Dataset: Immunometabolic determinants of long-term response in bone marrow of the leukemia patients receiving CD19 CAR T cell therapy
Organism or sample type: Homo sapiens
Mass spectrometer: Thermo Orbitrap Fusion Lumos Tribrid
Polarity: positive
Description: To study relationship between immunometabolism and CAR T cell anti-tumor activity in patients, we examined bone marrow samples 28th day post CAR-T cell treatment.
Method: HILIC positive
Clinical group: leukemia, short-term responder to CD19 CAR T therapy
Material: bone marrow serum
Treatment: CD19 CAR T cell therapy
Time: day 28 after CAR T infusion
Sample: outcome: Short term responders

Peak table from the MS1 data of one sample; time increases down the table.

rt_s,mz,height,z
545,324.002,8.2e5,-
545,249.108,5.2e5,-
545,368.994,4.1e5,-
545,143.117,2.6e5,-
545,244.191,1.7e5,-
545,350.015,1.3e6,-
545,137.987,3.0e5,-
545,533.142,2.1e5,-
546,345.985,1.1e6,-
546,143.118,7.0e5,-
546,603.791,4.6e5,2
546,303.023,1.9e6,-
546,258.030,1.8e6,-
546,113.964,4.4e5,-
546,86.502,3.8e5,-
546,284.033,3.3e5,-
546,154.990,2.6e5,-
546,709.041,1.7e5,-
547,299.057,8.8e5,-
547,112.099,2.9e5,-
547,260.161,2.0e5,-
547,226.180,2.0e5,-
547,354.011,1.9e5,-
548,169.977,5.9e5,-
548,346.042,4.4e5,-
548,388.230,2.1e5,-
548,357.249,1.1e6,1
548,175.144,1.1e6,1
548,205.082,8.9e5,-
548,128.951,4.4e5,-
548,346.049,2.5e5,-
548,361.041,2.5e5,-
549,126.136,1.3e6,-
549,246.181,6.7e5,-
549,364.039,3.9e5,1
549,187.071,2.7e5,-
549,522.203,2.1e5,-
550,189.160,2.0e6,1
550,98.096,2.7e5,-
551,191.066,6.1e5,-
551,305.146,5.0e5,-
551,621.121,2.9e5,-
551,288.253,2.4e5,-
551,213.087,2.2e5,-
552,189.135,1.1e6,-
552,235.093,4.5e5,-
552,113.964,4.0e5,-
552,118.086,3.3e5,-
552,339.080,2.1e5,-
552,199.016,1.8e5,-
553,86.503,3.0e5,-
553,365.996,2.0e5,-
553,229.999,1.8e5,-
553,212.048,1.8e5,-
553,300.025,1.2e6,-
553,691.011,7.7e5,1
553,708.038,6.6e5,-
553,733.332,4.6e5,2
553,243.006,4.4e5,-
553,113.964,3.9e5,-
553,304.025,2.8e5,-
554,351.013,1.5e6,1
554,262.104,3.1e5,-
555,81.045,3.2e5,-
555,221.077,3.0e5,-
555,178.288,2.8e5,-
555,317.182,2.5e5,-
555,253.051,2.1e5,-
555,111.984,2.1e5,-
555,246.145,2.0e5,-
555,191.139,3.5e5,-
555,205.082,1.9e5,-
555,518.126,1.8e5,-
556,176.116,1.3e6,-
556,158.092,8.4e5,-
556,197.101,5.7e5,-
556,303.167,3.6e5,-
556,142.026,2.3e5,-
556,178.291,1.9e5,-
556,232.129,1.8e5,-
556,322.077,7.7e5,-
556,235.093,3.5e5,-
557,110.071,1.6e6,-
557,124.087,5.4e5,-
557,574.294,5.2e5,-
557,118.086,4.9e5,1
557,112.087,3.7e5,-
557,490.119,2.5e5,-
557,145.108,2.3e5,-
557,736.188,2.1e5,-
558,129.102,1.6e6,1
558,489.153,7.7e5,-
558,391.186,6.5e5,-
558,590.083,6.5e5,1
558,148.110,4.5e5,-
558,112.076,2.4e5,-
558,82.065,2.0e5,-
558,99.092,1.4e6,1
558,245.080,5.7e5,-
558,169.095,5.4e5,-
